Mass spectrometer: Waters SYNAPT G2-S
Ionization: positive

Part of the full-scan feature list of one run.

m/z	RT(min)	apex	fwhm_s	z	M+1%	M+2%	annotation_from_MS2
185.961	0.56	5.3e3	12	-	-	-
164.920	0.62	1.4e4	25	-	-	-
130.086	0.62	5.1e3	15	-	-	-
144.102	0.70	5.0e6	17	1	8	-
166.083	0.70	5.2e4	17	-	-	-
182.057	0.70	2.8e4	20	-	-	-
365.103	0.70	1.2e4	13	-	-	-
217.153	0.76	1.7e4	24	-	-	-
100.075	0.76	6.8e3	20	-	-	-
150.077	0.76	3.7e3	28	-	-	-
152.031	0.84	9.0e4	20	-	-	-
169.035	0.84	3.5e4	13	-	-	-
130.049	0.84	1.8e4	20	-	-	-
141.040	0.84	3.8e3	17	-	-	-
229.154	0.90	8.5e4	40	1	11	-
215.015	0.90	8.4e4	17	1	6	-
166.072	0.90	7.0e4	15	1	8	-	C6H8N5O+
236.997	0.90	2.2e4	17	-	-	-
137.045	0.90	6.7e3	12	-	-	-
450.035	0.90	5.7e3	15	-	-	-
149.045	0.90	4.9e3	15	-	-	-
393.980	0.90	4.7e3	12	-	-	-
132.987	0.90	4.7e3	20	-	-	-
168.063	0.90	4.1e3	25	-	-	-
252.971	0.90	3.8e3	20	-	-	-
175.086	0.90	3.7e3	15	-	-	-
472.016	0.90	3.2e3	12	-	-	-
393.098	0.90	3.1e3	20	-	-	-
451.004	0.90	2.8e3	20	-	-	-
226.068	0.90	2.7e3	15	-	-	-
142.086	0.90	2.6e3	17	-	-	-
220.118	0.98	1.3e4	16	-	-	-
262.127	0.98	8.4e3	20	-	-	-
240.094	0.98	6.4e3	15	-	-	-
201.955	0.98	6.4e3	15	1	7	-
153.040	0.98	5.7e3	12	-	-	-
123.044	0.98	4.2e3	12	-	-	-
231.144	0.98	3.9e3	15	-	-	-
160.107	1.04	7.4e4	12	-	-	-
407.113	1.04	1.7e4	16	1	17	-
235.118	1.04	1.0e4	16	-	-	-
344.057	1.04	9.2e3	12	-	-	-
146.081	1.04	8.6e3	16	-	-	-
211.070	1.04	7.2e3	20	1	13	-
202.118	1.04	5.7e3	16	-	-	-
136.076	1.04	5.2e3	16	-	-	-
290.133	1.04	4.5e3	25	-	-	-
174.013	1.04	4.3e3	25	-	-	-
263.109	1.04	4.1e3	16	-	-	-
261.093	1.04	3.7e3	25	-	-	-
383.092	1.04	2.6e3	12	-	-	-
299.159	1.04	2.5e3	12	-	-	-
231.083	1.10	1.3e5	12	1	7	-
247.048	1.10	4.3e3	15	-	-	-
410.049	1.10	2.9e3	15	-	-	-
228.084	1.10	2.8e3	28	-	-	-
306.000	1.10	2.5e3	20	-	-	-
262.036	1.10	2.4e3	12	-	-	-
345.023	1.10	2.4e3	28	-	-	-
367.148	1.18	2.3e4	16	-	-	-
241.153	1.18	1.6e4	36	1	13	-
169.097	1.18	5.1e3	16	-	-	-
293.052	1.18	4.8e3	16	-	-	-
389.129	1.18	4.0e3	16	-	-	-
121.064	1.18	2.8e3	28	-	-	-
247.107	1.18	2.8e3	25	-	-	-
170.092	1.23	3.1e4	16	-	-	-
325.051	1.23	1.5e4	16	1	15	-
127.038	1.23	5.5e3	16	-	-	-
149.021	1.23	5.3e3	16	-	-	-
347.033	1.23	2.8e3	16	-	-	-
174.123	1.31	5.6e4	21	-	-	-
151.061	1.31	9.7e3	16	-	-	-
136.039	1.31	9.3e3	16	-	-	-
367.061	1.31	5.2e3	16	-	-	-
175.047	1.31	3.2e3	16	-	-	-
153.065	1.37	7.2e4	16	1	7	-
276.143	1.37	1.7e4	16	1	11	-
343.061	1.37	6.7e3	16	-	-	-
227.124	1.37	5.6e3	16	-	-	-
144.065	1.37	4.9e3	13	-	-	-
118.086	1.37	3.9e3	57	-	-	-
126.054	1.37	3.5e3	20	-	-	-
234.083	1.37	2.7e3	16	-	-	-
260.148	1.45	9.0e4	12	1	13	-
239.099	1.45	2.3e4	12	-	-	-
166.049	1.45	2.1e4	15	-	-	-
168.062	1.45	1.4e4	15	-	-	-
184.059	1.45	1.1e4	15	-	-	-
203.080	1.45	9.3e3	15	-	-	-
182.066	1.45	7.5e3	12	-	-	-
224.127	1.45	6.8e3	15	-	-	-
148.039	1.45	6.3e3	15	-	-	-
221.090	1.45	6.1e3	15	-	-	-
273.092	1.45	5.6e3	15	-	-	-
187.053	1.45	5.3e3	15	-	-	-
125.022	1.45	5.0e3	23	-	-	-
429.094	1.45	4.8e3	20	-	-	-
423.084	1.45	4.4e3	15	-	-	-
175.086	1.45	4.2e3	15	-	-	-
